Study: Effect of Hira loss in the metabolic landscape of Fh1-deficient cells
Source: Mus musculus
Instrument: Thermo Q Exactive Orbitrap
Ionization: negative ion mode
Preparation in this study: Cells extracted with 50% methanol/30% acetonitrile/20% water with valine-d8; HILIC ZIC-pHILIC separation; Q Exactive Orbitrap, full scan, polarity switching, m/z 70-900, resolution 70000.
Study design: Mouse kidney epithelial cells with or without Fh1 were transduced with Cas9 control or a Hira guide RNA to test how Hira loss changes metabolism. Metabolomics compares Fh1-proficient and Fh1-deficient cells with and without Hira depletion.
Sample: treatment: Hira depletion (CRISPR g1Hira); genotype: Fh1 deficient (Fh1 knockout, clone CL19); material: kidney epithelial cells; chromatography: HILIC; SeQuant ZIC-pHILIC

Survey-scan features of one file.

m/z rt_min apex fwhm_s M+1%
235.954 18.82 2.3e5 86 -
130.087 18.86 3.2e5 395 -
164.036 18.88 2.6e5 281 -
219.186 18.88 7.9e4 143 -
129.033 18.90 1.7e5 46 -
87.009 18.92 3.0e5 64 -
73.029 18.94 3.9e5 11 -
80.965 18.94 2.3e5 146 -
110.025 18.94 1.9e5 190 -
174.947 18.96 1.6e5 168 -
145.014 18.96 1.1e5 115 -
93.035 18.98 9.3e5 13 -
94.993 18.98 7.9e5 32 -
129.033 19.02 1.6e5 13 -
133.014 19.02 1.4e5 141 -
93.001 19.06 1.0e5 393 -
105.019 19.06 8.5e4 242 -
117.929 19.06 8.2e4 156 -
189.041 19.08 9.5e4 116 -
170.997 19.10 9.9e5 158 -
147.030 19.10 5.1e5 145 -
252.885 19.10 1.1e5 81 -
254.883 19.10 1.1e5 83 -
124.041 19.12 4.2e5 137 9
116.929 19.13 6.4e5 167 -
165.020 19.13 4.2e5 165 -
78.959 19.13 2.2e5 21 -
85.029 19.15 2.9e5 111 -
94.993 19.21 8.5e5 18 -
124.041 19.21 4.7e5 5 -
98.967 19.21 1.3e5 288 -
73.029 19.23 3.6e5 22 -
111.009 19.23 1.8e5 103 -
71.014 19.25 1.2e5 390 -
87.009 19.31 2.8e5 5 -
187.061 19.31 2.5e5 356 -
136.992 19.31 2.3e5 141 -
192.023 19.31 1.9e5 76 -
156.949 19.31 1.0e5 181 -
229.072 19.33 1.3e5 139 -
125.900 19.33 9.0e4 18 -
172.026 19.33 8.8e4 106 -
117.019 19.35 2.0e5 392 -
139.051 19.37 8.9e4 291 -
87.009 19.39 2.5e5 6 -
129.033 19.39 1.7e5 40 -
262.145 19.39 8.2e4 254 -
239.141 19.41 8.4e5 375 -
140.072 19.41 5.9e5 82 9
181.062 19.41 9.4e4 359 -
139.007 19.43 1.0e6 11 4
128.036 19.43 4.3e5 291 6
306.077 19.45 2.9e5 84 -
80.917 19.45 2.1e5 32 -
124.041 19.47 4.3e5 21 -
73.029 19.49 4.0e5 27 -
78.959 19.51 2.0e5 18 -
215.093 19.53 9.9e4 170 -
125.900 19.53 7.8e4 12 -
139.007 19.55 9.8e5 12 -
94.993 19.57 9.2e5 18 -
146.046 19.59 1.1e5 196 -
130.051 19.61 1.5e5 389 -
170.083 19.61 1.5e5 352 -
125.900 19.69 7.7e4 6 -
93.035 19.71 8.9e5 6 -
101.024 19.73 3.1e5 396 -
308.058 19.73 1.2e5 220 -
139.007 19.76 8.4e5 8 -
87.009 19.76 3.1e5 49 -
112.041 19.76 1.1e5 390 -
94.993 19.80 1.0e6 19 -
125.900 19.80 7.6e4 11 -
93.035 19.84 8.7e5 8 -
116.035 19.84 9.9e4 252 -
140.036 19.88 1.3e5 331 -
83.014 19.88 7.6e4 332 -
124.040 19.90 5.1e5 5 -
90.971 19.90 2.1e5 223 -
118.051 19.94 3.5e5 168 -
119.035 19.94 1.6e5 344 -
219.187 19.94 8.0e4 128 -
124.040 19.96 4.8e5 5 -
133.052 19.96 1.5e5 207 -
142.051 19.96 1.5e5 389 -
123.057 19.96 1.5e5 390 -
82.030 19.96 8.7e4 330 -
139.007 20.04 6.0e5 8 -
118.051 20.04 3.9e5 11 -
120.972 20.04 3.5e5 189 -
116.072 20.06 1.9e5 392 -
94.993 20.08 1.0e6 13 -
73.029 20.08 3.8e5 15 -
75.009 20.08 3.0e5 393 -
88.040 20.08 1.8e5 378 -
122.025 20.10 2.8e5 393 -
158.083 20.12 1.7e5 273 -
184.109 20.14 8.3e4 57 -
160.062 20.16 1.5e5 388 -
164.072 20.16 8.1e4 274 -
94.993 20.20 9.8e5 12 -
139.007 20.20 5.3e5 9 -
124.041 20.20 5.0e5 105 -
118.051 20.20 4.3e5 11 -
137.036 20.22 1.2e5 391 -
74.025 20.22 8.8e4 387 -
93.035 20.26 9.4e5 25 -
110.025 20.30 1.9e5 202 -
294.180 20.30 1.2e5 262 -
328.926 20.32 1.0e5 125 -
129.033 20.36 1.9e5 36 -
127.051 20.36 8.9e4 130 -
250.948 20.38 1.3e5 143 -
144.067 20.38 1.0e5 284 -
94.993 20.40 1.0e6 7 -
293.177 20.40 5.9e5 377 -
176.936 20.42 1.2e5 167 -
87.009 20.50 3.1e5 197 -
240.144 20.51 1.3e5 357 -
125.025 20.51 1.0e5 330 -
93.035 20.55 9.3e5 21 -
78.919 20.55 2.7e5 11 -
85.029 20.57 2.9e5 62 -
73.029 20.59 4.0e5 30 -
80.917 20.59 3.6e5 11 -
184.062 20.59 2.6e5 61 11
172.970 20.59 2.0e5 180 -
406.903 20.59 1.6e5 59 -
100.986 20.61 3.9e5 212 -
135.045 20.63 1.8e5 396 -
141.020 20.63 1.6e5 393 -
154.960 20.63 8.2e4 169 -
76.970 20.65 2.4e5 37 -
155.002 20.65 7.9e4 98 -
93.035 20.67 9.5e5 13 -
91.040 20.67 5.0e5 380 -
162.049 20.67 1.4e5 393 -
100.041 20.67 1.3e5 385 -
118.009 20.69 1.0e5 246 -
116.929 20.71 7.9e5 22 -
136.992 20.71 3.1e5 187 -
215.057 20.73 2.0e5 72 -
272.884 20.73 1.1e5 42 -
114.056 20.73 8.4e4 388 -
195.906 20.75 1.8e5 45 -
113.025 20.77 1.9e5 392 -
141.003 20.77 7.7e4 59 -
125.900 20.79 8.6e4 11 -
117.929 20.81 1.0e5 42 -
140.920 20.83 1.9e5 106 -
190.016 20.87 7.6e4 24 -
142.917 20.93 1.9e5 105 -
154.948 20.95 5.2e5 29 -
235.122 20.95 1.0e5 28 -
102.056 20.97 1.9e5 393 -
78.959 20.97 1.1e5 28 -
189.132 20.97 9.8e4 33 -
93.035 21.05 9.7e5 13 -
96.970 21.05 9.3e5 7 -
94.993 21.05 5.7e5 35 -
109.041 21.05 1.8e5 396 -
252.885 21.06 3.3e5 75 -
214.071 21.06 1.1e5 388 -
254.883 21.08 3.1e5 88 -
361.261 21.08 8.8e4 12 -
76.970 21.12 2.6e5 14 -
73.029 21.14 4.0e5 33 -
111.000 21.14 1.3e5 19 -
78.919 21.16 4.4e5 96 -
235.954 21.16 4.0e5 99 -
208.935 21.16 8.4e4 59 -
80.917 21.18 4.8e5 37 -
313.932 21.18 2.1e5 67 -
172.993 21.18 8.0e4 164 -
76.970 21.20 2.3e5 7 -
110.072 21.20 8.2e4 393 -
332.860 21.20 7.7e4 44 -
93.035 21.24 1.0e6 16 -
96.970 21.26 7.9e5 8 -
125.900 21.26 1.3e5 27 -
135.082 21.26 1.1e5 393 -
154.948 21.28 6.4e5 15 -
73.029 21.28 4.4e5 24 -
198.955 21.28 9.3e4 185 -
76.970 21.30 2.3e5 11 -
85.029 21.32 2.9e5 51 -
219.186 21.32 8.8e4 64 -
173.958 21.38 3.7e5 166 -
154.948 21.40 6.4e5 12 -
144.111 21.40 1.7e5 391 -
268.740 21.44 2.2e5 151 -
213.186 21.46 7.6e4 203 -
138.020 21.52 7.6e5 141 -
174.955 21.52 2.6e5 163 -
105.936 21.54 4.6e5 38 -
169.850 21.54 3.8e5 103 -
167.852 21.54 2.5e5 113 -
125.900 21.54 1.6e5 21 -
264.743 21.54 1.1e5 152 -
92.022 21.54 1.0e5 390 -
